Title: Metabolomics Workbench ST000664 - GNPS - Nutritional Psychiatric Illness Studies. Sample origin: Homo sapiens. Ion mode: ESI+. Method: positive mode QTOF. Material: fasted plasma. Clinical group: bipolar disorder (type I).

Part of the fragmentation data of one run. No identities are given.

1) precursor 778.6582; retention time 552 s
193.0149	4
209.0109	3
221.0469	20
237.0421	9
461.2915	3
473.3294	24
479.3055	3
489.3168	3
491.3406	14
725.6115	8
731.5817	5
743.6182	99
760.6496	5
760.7249	4
761.6295	17
778.6573	100

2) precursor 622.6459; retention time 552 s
59.0651	1
195.0288	1
254.2838	3
268.3000	12
286.3098	2
309.2776	2
338.3404	1
340.3461	1
340.3609	1
354.3726	2
354.3827	3
371.0551	6
429.1331	2
527.9074	2
562.5567	1
587.5474	1
604.6314	17
604.6584	4
605.5848	2
605.6222	1
622.6367	100

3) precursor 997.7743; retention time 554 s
59.0633	2
417.3666	1
427.3498	1
429.3713	32
430.3787	7
445.3655	13
445.3914	2
446.3684	1
488.4297	2
503.4289	2
504.4240	2
685.6211	1
803.6538	1
921.7169	1
937.5984	3
997.7651	100

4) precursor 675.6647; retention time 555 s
360.3517	31
640.6255	100
658.6367	3
675.6562	7

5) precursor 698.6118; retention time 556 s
59.0617	1
147.1154	1
161.1310	2
267.2752	1
279.2352	2
341.3025	12
367.3385	3
369.3520	49
397.3377	1
415.3463	2
425.3418	3
439.3770	2
439.3959	1
453.4044	1
481.4252	5
509.4441	1
537.4973	1
563.4863	3
577.5076	2
577.5262	1
647.5733	2
663.6053	3
680.6175	14
680.6483	1
681.4963	2
681.6014	32
698.6122	100

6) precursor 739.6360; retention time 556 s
59.0629	12
80.9487	1
369.3531	1
440.3787	6
440.3897	1
441.3749	3
441.4057	2
442.3849	7
466.3929	2
520.4379	5
521.4372	4
521.4552	5
522.4467	10
680.6187	25
680.6584	3
681.6238	11
681.6473	1
721.6319	3
722.5073	1
722.6381	1
737.2266	1
739.6409	100

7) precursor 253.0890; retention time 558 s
59.0629	51
88.9373	3
114.9521	2
116.9683	74
134.9780	6
152.9885	3
195.0358	100
253.0882	13

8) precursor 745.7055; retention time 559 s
70.0674	1
88.0755	33
184.0749	32
185.0850	2
195.0351	6
439.3856	3
519.4379	16
640.6330	2
676.5867	10
685.6199	6
745.7065	100

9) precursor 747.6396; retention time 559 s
59.0620	8
88.0792	2
122.0856	1
184.0760	2
552.5961	1
553.5994	2
606.5660	2
641.6318	2
681.6277	4
687.5910	1
687.6320	7
689.5483	3
747.6357	100

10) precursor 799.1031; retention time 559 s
217.0172	64
411.0464	100
587.0604	4
605.0754	28
799.1003	16

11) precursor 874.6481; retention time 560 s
217.0166	42
575.4750	5
601.5078	3
680.6191	96
874.6473	100

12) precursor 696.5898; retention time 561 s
337.2398	2
339.2877	7
369.3483	6
397.3670	7
580.5319	1
581.5376	14
661.6099	52
678.6770	1
679.5338	1
679.6076	2
679.6382	1
696.5901	100

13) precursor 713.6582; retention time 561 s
59.0624	16
60.0658	3
341.3038	2
413.3452	1
439.3533	3
468.3780	1
482.4298	1
635.6171	5
711.3956	2
713.6623	100

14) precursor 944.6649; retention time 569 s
267.2692	4
341.3049	19
359.3156	41
389.1427	4
427.2520	6
471.2214	9
483.3848	25
553.3001	19
569.3300	100
597.4337	5
625.4633	6
909.6251	8
927.6395	15
944.6746	62

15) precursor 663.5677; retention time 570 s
135.1135	4
147.1166	4
161.1367	4
179.1517	4
215.1833	3
229.1926	3
243.2068	3
277.2187	13
287.2719	2
293.2089	3
295.2296	25
369.3513	100
383.1380	2
439.2098	4
495.2629	10
495.2811	2
551.3253	8
607.3876	13
663.5626	53

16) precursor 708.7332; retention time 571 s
59.0625	18
369.3440	18
411.3630	24
673.6422	17
690.7237	10
703.5517	7
706.2327	10
708.7229	100

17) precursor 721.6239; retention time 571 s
59.0627	6
451.2119	1
580.5302	2
606.5540	1
721.6201	100

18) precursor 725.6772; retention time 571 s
59.0620	100
100.1086	13
111.0939	7
469.3904	11
542.4857	28
666.4590	8
666.4853	26
690.6339	13
707.6933	14
707.7338	23

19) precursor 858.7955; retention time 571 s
59.0622	6
184.0725	18
195.0372	5
231.1742	3
313.2711	9
337.2706	4
397.3712	4
427.2399	3
427.2574	3
439.3783	5
521.4554	8
543.4369	5
545.4537	5
547.4684	100
547.5484	2
549.4857	84
561.4501	4
571.4678	7
573.4874	23
575.4977	68
585.4471	8
587.4562	3
599.4998	8
601.4953	5
613.4764	4
615.4989	2
627.5220	2
763.5028	5
775.5442	8
793.5524	4
793.5640	5
823.6448	4
823.6866	6
841.6843	47

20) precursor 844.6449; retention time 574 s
59.0626	2
59.0672	1
184.0728	6
523.5096	2
524.4783	2
540.5405	2
545.4487	1
545.4791	2
546.4431	1
624.5116	1
784.6208	3
786.5995	34
809.7625	1
826.7535	5
827.6634	3
827.7585	9
827.7766	2
844.6528	100

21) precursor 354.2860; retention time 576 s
59.0522	11
59.0625	4
87.0462	9
100.1094	2
101.0982	3
103.0760	52
119.0684	4
121.1110	2
148.8912	6
163.1304	9
175.1303	27
216.9461	2
232.9823	10
233.9902	5
273.2730	3
294.0054	4
295.1818	2
337.1267	4
354.2868	100

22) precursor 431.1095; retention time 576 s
116.9675	15
134.9787	3
195.0350	68
237.0829	100
431.1129	7

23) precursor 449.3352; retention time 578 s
59.0635	100
116.9665	9
116.9737	5
195.0417	18
196.0392	11
254.0828	8
255.0928	5
388.9808	16
431.1943	13

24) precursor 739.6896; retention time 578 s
59.0627	18
183.1732	1
265.2523	1
439.3742	5
440.3778	6
465.3941	1
466.4076	2
467.4095	1
468.4128	1
468.4309	1
481.4323	1
493.4252	1
494.4236	1
495.4337	1
496.4421	1
521.4474	6
522.4572	15
524.4697	1
550.4918	1
577.5148	1
578.5224	3
578.5437	1
721.7068	1
721.7416	1
722.5760	1
737.3306	1
739.6798	100

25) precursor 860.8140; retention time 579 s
59.0630	5
184.0698	2
195.0360	2
545.4435	2
547.4622	3
547.4807	2
549.4725	2
549.4981	1
561.4521	2
563.4568	2
573.4849	40
575.5012	32
576.5249	1
577.5014	2
587.4656	2
589.4831	1
599.5093	2
601.5153	48
603.5197	1
784.7509	1
825.7946	1
842.7885	2
843.6986	6
858.0462	1
860.8120	100

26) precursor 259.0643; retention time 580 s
59.0698	1
97.9890	1
98.9407	1
98.9762	12
113.9925	1
114.9135	2
157.1022	1
158.0121	22
176.0231	3
180.9824	4
181.1369	1
186.1188	1
199.0410	4
202.1517	1
217.0233	2
218.0279	6
218.0710	3
229.1810	1
259.0667	100

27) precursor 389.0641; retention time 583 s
116.9686	30
134.9787	4
195.0363	100
371.0540	20
389.0640	6

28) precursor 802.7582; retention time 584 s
184.0721	26
185.0713	3
236.2359	3
262.2484	2
264.2685	23
266.2920	3
282.2752	3
339.2795	3
502.4944	19
503.4015	6
505.4226	13
518.4813	3
520.4825	3
520.5111	18
522.5254	18
528.5238	4
529.4182	5
530.5162	3
531.4421	5
535.4558	3
540.5321	12
546.5255	7
547.4645	12
561.4771	5
573.4802	3
575.4971	13
575.5139	6
601.5001	5
601.5259	21
717.5883	5
717.6461	2
784.7474	100
785.6603	6
795.6442	9
800.0831	4
802.7594	72

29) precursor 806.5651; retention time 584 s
59.0622	2
184.0715	13
457.0359	1
535.4623	1
575.4912	2
603.5212	1
623.4669	1
623.5018	2
721.4573	2
743.4525	3
747.4727	3
747.5253	2
748.5818	1
748.6339	1
771.6566	1
771.6808	1
788.6392	1
789.7712	1
804.0322	1
804.0982	1
806.5626	100

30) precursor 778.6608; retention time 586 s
193.0177	3
209.0116	2
221.0453	12
237.0423	8
461.2792	3
461.2971	4
473.3298	24
479.4065	10
481.4234	30
491.3344	9
491.4047	2
493.4186	8
495.4304	3
505.4264	13
507.4369	31
509.4533	3
519.4358	26
521.4542	22
522.5179	34
533.4535	10
535.4678	19
537.4923	3
540.5345	12
547.4631	8
549.4861	4
561.4868	24
563.4968	4
575.4925	6
577.5221	8
589.5235	5
603.5341	4
725.6000	8
731.6019	3
743.6141	100
760.7462	14
761.6266	21

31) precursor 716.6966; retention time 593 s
59.0635	20
184.0807	4
195.0388	4
356.9844	11
369.3392	3
369.3558	5
415.3712	1
463.2162	3
511.3810	2
575.4911	7
609.2484	9
609.2676	3
681.6008	6
681.6421	7
699.5063	6
699.5660	2
716.7006	100

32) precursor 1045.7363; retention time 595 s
116.9687	7
195.0355	96
823.6631	4
899.6983	6
900.7106	11
924.7110	4
925.7103	3
950.7206	8
955.7650	4
1045.7373	100

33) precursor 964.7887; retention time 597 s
88.0777	3
263.2332	1
337.2836	4
597.4855	1
599.5048	12
601.5009	1
601.5220	5
603.5208	2
617.5112	1
619.5437	1
623.5113	4
647.4896	10
649.5148	4
650.5099	3
651.4872	1
651.5133	1
651.5250	1
651.5452	5
652.5351	1
653.5467	8
653.5735	1
824.6779	2
906.7084	1
927.7081	2
929.7463	1
944.7626	2
944.7933	1
947.7656	4
947.8010	2
947.8198	1
964.7913	100

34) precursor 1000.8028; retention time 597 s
285.1693	6
625.4644	100
1000.7980	56

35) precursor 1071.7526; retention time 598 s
116.9682	6
195.0361	93
849.6725	3
924.7182	3
1071.7515	100

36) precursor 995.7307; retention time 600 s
116.9683	3
195.0358	64
293.2242	3
311.2394	3
339.2903	3
340.2902	3
647.4967	10
648.5045	15
649.5173	53
650.5203	100
695.5015	5
696.5038	8
698.5314	5
885.6585	3
935.7197	4
978.7512	20

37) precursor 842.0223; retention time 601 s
121.0994	5
184.0705	49
205.1609	3
213.1648	12
252.2796	3
269.2263	10
299.2597	7
313.2767	4
495.4410	37
521.4612	14
523.4549	14
523.4775	14
535.4475	14
545.4512	39
547.4664	27
569.4483	5
575.5059	100
576.4967	32
576.5225	30
577.5039	58
577.5328	15
599.4971	31
601.5075	20
776.5542	9
783.5614	96
824.6802	18
824.7086	6
824.7613	18
825.7059	18

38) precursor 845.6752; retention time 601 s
261.2217	5
262.2241	3
263.2367	4
264.2401	2
337.2730	2
545.4543	13
546.4577	23
547.4702	67
548.4731	100
549.4855	28
550.4896	47
571.4704	19
572.4745	41
573.4865	32
574.4894	64
575.5010	7
576.5048	14
599.5023	38
600.5058	81
601.5177	4
602.5209	10
810.7017	11
828.7130	66
843.0159	5

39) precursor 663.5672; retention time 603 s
147.1141	4
175.1508	4
189.1685	2
195.0367	2
203.1762	3
219.2051	2
243.2089	11
257.2227	3
277.2252	4
295.2311	14
369.3502	100
439.2003	5
495.2636	42
551.3262	20
607.3868	33
645.4545	8
663.5635	57

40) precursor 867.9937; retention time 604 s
145.1011	6
232.1785	6
239.2389	10
523.4674	100
549.4936	20
551.4927	13
552.5052	7
563.7955	37
564.8113	14
565.7941	9
569.4650	6
571.4725	12
575.5143	14
577.5242	31
578.5122	15
578.5276	12
579.5215	45
579.8223	6
580.5270	27
580.5599	8
593.4995	15
594.5131	22
595.4713	47
597.4849	7
599.4863	6
599.5381	8
601.5139	17
602.5148	11
602.5480	6
611.8787	24
612.8943	13
623.4996	23
809.5856	13
850.7203	8
851.7121	26
863.7337	22
